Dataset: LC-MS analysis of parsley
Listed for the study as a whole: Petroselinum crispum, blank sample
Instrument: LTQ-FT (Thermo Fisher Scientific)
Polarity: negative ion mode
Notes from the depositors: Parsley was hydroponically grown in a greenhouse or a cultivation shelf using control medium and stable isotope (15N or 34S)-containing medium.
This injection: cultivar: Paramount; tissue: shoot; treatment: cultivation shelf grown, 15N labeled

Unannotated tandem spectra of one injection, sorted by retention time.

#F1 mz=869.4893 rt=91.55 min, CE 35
{"data": {"277.142": 106,"278.033": 119,"286.766": 28,"288.083": 27,"337.343": 29,"343.255": 25,"367.389": 34,"379.260": 892,"380.090": 134,"397.235": 648,"398.305": 213,"415.262": 63,"443.730": 44,"467.212": 46,"471.485": 48,"500.325": 48,"539.308": 24,"591.346": 1000,"592.405": 430,"599.242": 38,"609.273": 458,"610.374": 157,"621.332": 59,"645.697": 68,"654.579": 25,"657.203": 364,"658.159": 116,"675.464": 31,"676.174": 193,"722.594": 62,"774.820": 25,"810.633": 83,"824.594": 66,"841.180": 24,"851.429": 98,"852.529": 59}}

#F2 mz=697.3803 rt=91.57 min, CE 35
{"data": {"253.016": 74,"275.270": 67,"327.139": 50,"331.107": 32,"361.231": 25,"375.370": 34,"426.397": 23,"430.821": 24,"445.767": 41,"448.511": 24,"499.583": 180,"513.255": 766,"519.284": 27,"527.286": 23,"565.498": 26,"568.144": 31,"595.893": 21,"624.187": 41,"651.130": 1000,"653.359": 67,"655.149": 21,"661.530": 39,"665.220": 47,"669.298": 36,"679.248": 232,"679.940": 100,"687.723": 86}}

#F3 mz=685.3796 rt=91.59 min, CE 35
{"data": {"253.169": 34,"255.162": 83,"277.285": 1000,"423.364": 46,"430.304": 29,"490.349": 32,"513.178": 615,"535.263": 40,"551.404": 33,"571.465": 23,"609.049": 33,"613.784": 40,"621.188": 283,"625.370": 21,"639.167": 231,"641.723": 51,"666.492": 37,"667.622": 37}}

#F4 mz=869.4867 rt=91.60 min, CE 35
{"data": {"269.192": 40,"278.282": 132,"287.058": 56,"301.370": 33,"305.114": 111,"313.208": 44,"319.169": 32,"323.051": 47,"379.082": 349,"380.260": 241,"397.161": 1000,"398.151": 172,"462.843": 31,"499.316": 51,"524.184": 41,"539.329": 66,"555.607": 42,"565.473": 80,"566.375": 38,"591.286": 923,"592.174": 302,"599.332": 35,"607.277": 71,"609.384": 396,"610.311": 228,"657.105": 511,"658.179": 177,"675.599": 167,"676.507": 48,"791.103": 51,"794.593": 77,"797.273": 146,"805.830": 78,"833.399": 54,"848.371": 39,"852.697": 43}}

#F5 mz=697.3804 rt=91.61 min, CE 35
{"data": {"233.281": 20,"235.100": 66,"253.120": 78,"259.231": 44,"277.233": 1000,"279.232": 30,"335.356": 48,"409.292": 38,"478.901": 26,"499.569": 24,"501.176": 45,"513.250": 551,"541.370": 40,"651.103": 485,"651.864": 26,"661.668": 59}}

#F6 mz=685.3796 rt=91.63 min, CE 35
{"data": {"269.230": 26,"277.329": 1000,"279.246": 391,"314.327": 20,"423.375": 93,"430.734": 20,"442.255": 20,"454.171": 22,"513.167": 830,"597.307": 43,"615.514": 27,"620.723": 77,"621.327": 320,"625.373": 43,"639.059": 526,"648.836": 39,"652.674": 38,"667.570": 85,"668.298": 23}}

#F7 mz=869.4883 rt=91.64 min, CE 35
{"data": {"277.338": 296,"287.289": 50,"361.372": 37,"379.261": 485,"380.281": 123,"397.258": 519,"398.308": 170,"411.219": 27,"416.072": 32,"525.375": 34,"540.534": 28,"541.852": 21,"566.388": 23,"591.237": 1000,"592.245": 449,"609.556": 100,"610.306": 79,"630.682": 26,"647.349": 28,"657.194": 433,"658.389": 228,"675.282": 64,"676.353": 113,"694.155": 26,"707.686": 25,"740.636": 43,"801.101": 35,"824.732": 27,"825.939": 187,"834.608": 38,"835.651": 38,"841.054": 36,"851.264": 112,"852.707": 202,"853.573": 27}}

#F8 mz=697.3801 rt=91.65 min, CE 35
{"data": {"253.158": 164,"277.263": 1000,"289.310": 20,"361.307": 32,"373.275": 31,"409.335": 41,"416.377": 20,"460.841": 22,"499.399": 99,"513.187": 505,"539.607": 23,"563.384": 30,"565.524": 56,"569.812": 32,"650.578": 53,"651.309": 378,"653.504": 24,"661.268": 42,"674.768": 40,"679.024": 41,"679.662": 23,"688.698": 24,"691.326": 20,"693.484": 22}}

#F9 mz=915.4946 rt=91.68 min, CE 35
{"data": {"300.263": 218,"335.265": 512,"361.359": 174,"425.311": 294,"486.055": 336,"589.247": 210,"593.101": 241,"605.878": 433,"691.161": 363,"741.823": 317,"745.334": 266,"767.493": 104,"824.673": 169,"831.819": 326,"834.164": 273,"871.022": 1000,"874.196": 615,"877.424": 324,"881.177": 469,"899.862": 687}}

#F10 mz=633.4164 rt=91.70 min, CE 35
{"data": {"279.319": 41,"351.249": 32,"365.354": 21,"395.303": 24,"427.408": 79,"435.244": 52,"445.479": 61,"461.400": 1000,"462.005": 21,"463.391": 268,"475.122": 31,"477.513": 38,"497.656": 31,"499.706": 72,"521.498": 48,"525.058": 54,"539.468": 95,"547.086": 80,"549.159": 37,"557.496": 420,"565.113": 23,"575.420": 29,"587.319": 47,"589.310": 48,"605.391": 21,"614.539": 41,"615.381": 204,"616.330": 261}}

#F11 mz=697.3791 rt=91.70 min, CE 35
{"data": {"233.077": 30,"234.845": 37,"253.296": 75,"267.246": 31,"277.320": 1000,"278.306": 459,"301.208": 45,"335.403": 27,"339.338": 35,"361.251": 40,"375.413": 30,"393.715": 30,"436.230": 40,"466.953": 31,"469.213": 88,"499.735": 117,"500.606": 144,"513.201": 197,"514.100": 306,"532.890": 34,"558.426": 45,"564.242": 53,"568.443": 74,"597.580": 57,"601.510": 33,"616.517": 84,"624.997": 45,"633.301": 62,"635.862": 95,"651.680": 336,"652.382": 166,"654.324": 154,"680.263": 136,"681.537": 122,"683.732": 60,"690.774": 84}}

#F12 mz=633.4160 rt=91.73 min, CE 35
{"data": {"215.169": 22,"291.249": 27,"332.403": 32,"335.313": 40,"353.415": 53,"363.256": 30,"435.449": 76,"443.194": 31,"445.336": 44,"461.471": 1000,"463.445": 176,"510.937": 24,"521.508": 80,"539.456": 179,"557.475": 487,"561.431": 29,"565.360": 35,"575.249": 84,"587.173": 43,"597.551": 67,"615.399": 389,"616.287": 158}}

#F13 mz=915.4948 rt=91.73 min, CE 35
{"data": {"379.295": 447,"457.990": 285,"495.723": 394,"577.536": 375,"635.562": 287,"650.383": 160,"771.757": 211,"821.839": 628,"843.308": 106,"857.334": 821,"871.327": 531,"874.007": 520,"881.567": 64,"899.609": 1000}}

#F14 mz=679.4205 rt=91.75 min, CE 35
{"data": {"249.099": 40,"293.274": 26,"325.696": 30,"410.021": 31,"441.492": 57,"447.003": 60,"461.533": 21,"477.301": 38,"489.475": 24,"553.573": 112,"557.154": 31,"573.733": 42,"575.357": 84,"594.483": 51,"595.714": 83,"615.474": 71,"633.276": 368,"635.308": 1000,"660.968": 65}}

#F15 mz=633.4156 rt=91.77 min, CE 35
{"data": {"383.262": 24,"443.406": 49,"445.479": 64,"461.454": 1000,"463.356": 234,"521.730": 47,"539.486": 93,"557.552": 372,"575.492": 48,"579.510": 23,"589.502": 45,"597.363": 80,"615.432": 291,"616.356": 84}}

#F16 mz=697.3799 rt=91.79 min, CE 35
{"data": {"253.053": 27,"278.256": 222,"279.171": 43,"291.150": 48,"361.253": 31,"371.159": 71,"375.445": 31,"376.122": 43,"387.466": 42,"391.195": 87,"405.257": 101,"410.439": 50,"445.468": 29,"463.428": 30,"471.206": 35,"509.317": 42,"514.318": 77,"515.329": 120,"535.428": 86,"551.258": 28,"553.553": 1000,"554.307": 33,"575.527": 106,"580.206": 112,"581.583": 94,"631.384": 55,"635.490": 39,"639.731": 39,"641.719": 80,"652.655": 125,"653.382": 52,"655.204": 32,"667.509": 130,"680.408": 36,"681.544": 73,"684.934": 48}}

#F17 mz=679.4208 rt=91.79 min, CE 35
{"data": {"223.278": 31,"228.960": 30,"242.063": 25,"281.305": 108,"307.175": 23,"330.822": 31,"403.424": 28,"427.270": 47,"461.652": 46,"507.813": 69,"511.826": 25,"513.652": 50,"517.266": 27,"519.365": 22,"539.415": 36,"557.485": 169,"569.833": 161,"574.616": 34,"575.524": 53,"591.274": 35,"599.607": 58,"616.620": 38,"617.965": 76,"620.155": 42,"625.338": 58,"632.476": 169,"633.401": 446,"635.184": 1000,"635.842": 29,"647.358": 95,"649.500": 63,"658.625": 31,"661.394": 155}}

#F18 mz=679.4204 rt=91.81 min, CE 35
{"data": {"215.146": 24,"231.006": 29,"256.118": 40,"280.964": 49,"379.775": 44,"401.220": 29,"409.085": 35,"469.881": 74,"557.229": 66,"564.809": 71,"575.517": 38,"581.424": 23,"598.477": 67,"603.421": 65,"605.336": 28,"615.170": 112,"624.351": 24,"633.363": 384,"635.294": 1000,"643.682": 86,"651.068": 54,"661.225": 67}}

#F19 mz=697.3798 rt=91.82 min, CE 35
{"data": {"214.958": 33,"278.203": 90,"331.275": 27,"361.320": 22,"369.177": 33,"376.466": 38,"405.358": 89,"417.299": 38,"445.378": 63,"447.429": 32,"483.748": 50,"501.030": 27,"513.920": 81,"515.306": 37,"521.471": 52,"535.590": 196,"540.743": 62,"549.568": 31,"553.528": 1000,"572.166": 29,"593.429": 62,"601.402": 21,"619.250": 26,"634.551": 31,"638.201": 32,"639.125": 44,"644.766": 33,"652.757": 204,"653.414": 60,"655.386": 63,"657.321": 70,"663.501": 48,"679.212": 27,"681.028": 345,"681.798": 107,"684.500": 119}}

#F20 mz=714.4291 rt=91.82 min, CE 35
{"data": {"242.143": 60,"270.126": 32,"303.370": 33,"333.884": 137,"352.403": 77,"353.685": 45,"361.158": 54,"398.996": 58,"449.411": 53,"478.290": 37,"506.267": 80,"512.837": 37,"513.724": 183,"514.338": 146,"534.295": 61,"537.786": 104,"556.242": 30,"574.459": 64,"576.547": 88,"584.009": 74,"605.811": 34,"622.002": 38,"628.769": 34,"629.955": 77,"633.459": 36,"640.417": 65,"664.234": 57,"667.432": 357,"668.324": 1000,"670.336": 100,"680.402": 50,"686.960": 72,"696.269": 289,"697.500": 38,"698.418": 97,"699.060": 41}}

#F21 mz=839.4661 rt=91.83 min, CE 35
{"data": {"262.172": 95,"277.346": 63,"293.108": 117,"437.293": 60,"489.519": 89,"495.398": 57,"511.528": 141,"519.339": 240,"545.474": 38,"558.099": 58,"573.174": 250,"607.257": 214,"635.700": 188,"649.429": 130,"667.043": 83,"684.053": 193,"724.524": 117,"725.236": 58,"750.586": 219,"753.459": 29,"767.642": 225,"779.798": 159,"792.398": 31,"793.612": 1000,"800.372": 63,"803.901": 106,"806.781": 133,"821.543": 245}}

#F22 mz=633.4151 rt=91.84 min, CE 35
{"data": {"231.232": 41,"239.296": 28,"299.179": 323,"325.358": 42,"354.302": 59,"371.395": 29,"376.382": 64,"428.147": 30,"435.382": 39,"438.378": 36,"444.455": 73,"445.398": 80,"446.302": 87,"461.464": 472,"462.527": 1000,"463.395": 122,"464.382": 115,"492.313": 25,"500.896": 32,"540.553": 180,"551.138": 33,"558.030": 300,"558.718": 236,"571.419": 30,"574.560": 43,"588.300": 158,"594.794": 27,"597.477": 53,"598.364": 65,"602.158": 26,"603.583": 36,"604.562": 123,"615.381": 68,"616.291": 739,"617.226": 45,"619.459": 28}}

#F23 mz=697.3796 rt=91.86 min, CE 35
{"data": {"249.288": 361,"277.306": 163,"278.297": 125,"291.341": 139,"292.204": 50,"312.078": 37,"374.420": 32,"394.182": 33,"405.248": 156,"409.058": 32,"419.944": 98,"421.255": 29,"423.337": 38,"430.968": 32,"443.168": 83,"449.332": 150,"463.544": 33,"500.484": 54,"514.068": 71,"535.630": 262,"553.591": 1000,"576.270": 24,"579.100": 26,"593.219": 35,"639.564": 133,"650.506": 68,"651.657": 150,"652.544": 145,"653.466": 192,"655.559": 65,"657.075": 44,"667.455": 46,"680.849": 45,"681.698": 158,"683.992": 33,"684.807": 44}}

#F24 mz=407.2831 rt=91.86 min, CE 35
{"data": {"343.321": 70,"389.345": 1000}}

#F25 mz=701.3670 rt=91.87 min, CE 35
{"data": {"249.056": 275,"250.251": 191,"299.087": 124,"423.399": 42,"447.304": 423,"453.312": 44,"465.338": 115,"483.439": 42,"492.704": 218,"512.895": 70,"549.184": 141,"553.235": 54,"553.837": 386,"554.618": 1000,"555.765": 60,"563.520": 65,"575.175": 59,"589.624": 80,"599.639": 47,"600.361": 114,"606.785": 63,"627.647": 182,"629.414": 98,"633.277": 155,"643.407": 73,"654.585": 292,"655.519": 161,"657.651": 95,"665.573": 83,"669.410": 75,"680.966": 157,"682.886": 446,"683.733": 419,"684.714": 185,"685.863": 276,"686.681": 296}}

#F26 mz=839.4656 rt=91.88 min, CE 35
{"data": {"279.207": 69,"295.182": 427,"343.988": 312,"371.271": 733,"447.430": 401,"459.164": 324,"481.526": 129,"490.740": 126,"495.325": 376,"504.663": 749,"508.528": 220,"512.718": 257,"559.461": 677,"579.493": 425,"580.997": 131,"585.036": 234,"587.402": 84,"669.629": 91,"677.559": 452,"688.333": 284,"737.629": 249,"741.459": 249,"743.517": 283,"747.054": 110,"758.088": 535,"779.463": 83,"790.837": 100,"792.824": 279,"793.595": 1000,"795.635": 385,"801.713": 279,"820.856": 663,"821.669": 497,"822.367": 249}}

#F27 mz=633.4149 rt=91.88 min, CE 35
{"data": {"253.186": 38,"283.871": 32,"289.918": 35,"297.237": 62,"299.146": 98,"311.342": 36,"321.881": 90,"377.252": 37,"399.363": 51,"402.225": 47,"414.332": 40,"436.410": 36,"444.541": 41,"446.408": 99,"461.451": 360,"462.462": 429,"463.669": 49,"464.510": 80,"500.339": 37,"516.848": 33,"522.417": 62,"540.471": 53,"544.558": 25,"555.201": 34,"557.503": 74,"558.460": 445,"566.087": 26,"571.387": 30,"587.441": 69,"588.435": 64,"590.480": 59,"593.219": 37,"598.242": 99,"604.766": 63,"616.291": 1000,"617.362": 82}}

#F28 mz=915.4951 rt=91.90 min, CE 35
{"data": {"575.445": 146,"605.196": 196,"607.527": 105,"689.734": 173,"741.327": 69,"799.195": 41,"813.654": 461,"815.981": 212,"819.766": 194,"832.954": 162,"838.619": 138,"851.124": 111,"858.518": 98,"869.158": 1000,"870.049": 118,"871.523": 125,"877.938": 166,"879.637": 199,"896.074": 163,"897.643": 432,"898.492": 65}}

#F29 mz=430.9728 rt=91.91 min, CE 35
{"data": {"145.049": 75,"169.007": 808,"231.009": 103,"231.916": 20,"269.042": 30,"281.046": 1000,"282.241": 46,"339.159": 29,"346.735": 27,"371.184": 24,"373.113": 23,"384.238": 24,"385.221": 39,"386.183": 22,"389.349": 39,"399.417": 25,"413.400": 182}}

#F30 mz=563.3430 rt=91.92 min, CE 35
{"data": {"269.055": 1000,"270.115": 61,"281.234": 155,"311.166": 25,"413.259": 31,"431.342": 217,"443.318": 43,"517.186": 324}}

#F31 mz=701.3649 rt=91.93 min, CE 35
{"data": {"250.205": 114,"278.105": 41,"299.142": 33,"325.228": 22,"331.402": 23,"353.288": 22,"375.147": 44,"407.467": 32,"429.176": 22,"431.390": 37,"447.262": 72,"459.289": 44,"463.148": 104,"553.589": 168,"554.685": 1000,"555.620": 89,"559.494": 40,"571.886": 40,"597.006": 32,"606.241": 62,"629.932": 30,"638.551": 38,"647.495": 60,"654.815": 117,"655.524": 48,"657.678": 141,"665.148": 114,"671.813": 51,"682.515": 171,"683.628": 229,"684.714": 203,"685.772": 294,"686.797": 209}}

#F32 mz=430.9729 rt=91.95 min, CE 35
{"data": {"144.968": 89,"153.162": 22,"169.058": 1000,"219.016": 63,"230.930": 91,"259.156": 32,"269.240": 70,"281.052": 948,"282.060": 37,"331.106": 25,"384.126": 50,"385.172": 59,"387.254": 41,"411.204": 91,"412.504": 110,"413.330": 102,"414.301": 29,"421.828": 47}}

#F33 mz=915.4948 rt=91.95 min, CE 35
{"data": {"377.005": 251,"483.660": 440,"523.991": 149,"530.073": 315,"557.205": 118,"603.891": 891,"605.483": 146,"665.961": 210,"724.658": 120,"768.634": 367,"831.556": 367,"834.394": 366,"837.235": 151,"854.006": 1000,"861.658": 486,"865.221": 53,"869.024": 609,"869.661": 203,"871.284": 86,"897.478": 188}}

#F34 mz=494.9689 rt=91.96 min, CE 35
{"data": {"431.120": 1000}}

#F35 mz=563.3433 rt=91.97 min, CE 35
{"data": {"253.012": 26,"269.029": 1000,"270.219": 78,"281.347": 140,"311.245": 47,"431.233": 158,"432.285": 22,"443.185": 52,"517.278": 216,"519.211": 24}}

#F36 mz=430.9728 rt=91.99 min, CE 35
{"data": {"144.934": 105,"168.979": 1000,"169.997": 49,"218.847": 32,"231.066": 202,"267.910": 28,"269.066": 198,"281.090": 858,"282.099": 57,"295.345": 98,"297.283": 27,"308.066": 25,"330.896": 24,"339.207": 57,"341.181": 30,"343.299": 32,"347.262": 37,"357.333": 34,"367.425": 27,"384.103": 31,"385.251": 120,"386.665": 70,"402.728": 21,"411.005": 56,"412.264": 70,"413.069": 176,"413.769": 29,"415.426": 22}}

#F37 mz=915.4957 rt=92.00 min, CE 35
{"data": {"403.435": 102,"604.972": 727,"685.736": 406,"688.547": 224,"700.526": 163,"717.499": 499,"763.665": 140,"785.096": 94,"817.571": 349,"833.074": 139,"841.419": 70,"843.920": 354,"849.222": 507,"869.036": 705,"871.443": 280,"883.587": 255,"886.317": 211,"896.335": 188,"897.516": 1000,"898.264": 61}}

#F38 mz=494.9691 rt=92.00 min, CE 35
{"data": {"431.059": 1000}}

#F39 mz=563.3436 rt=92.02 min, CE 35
{"data": {"253.190": 37,"269.080": 1000,"270.072": 103,"413.130": 27,"431.238": 243,"432.086": 27,"443.130": 46,"516.696": 21,"517.305": 162,"545.427": 28}}

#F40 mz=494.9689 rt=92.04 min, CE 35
{"data": {"431.042": 1000,"476.544": 23}}
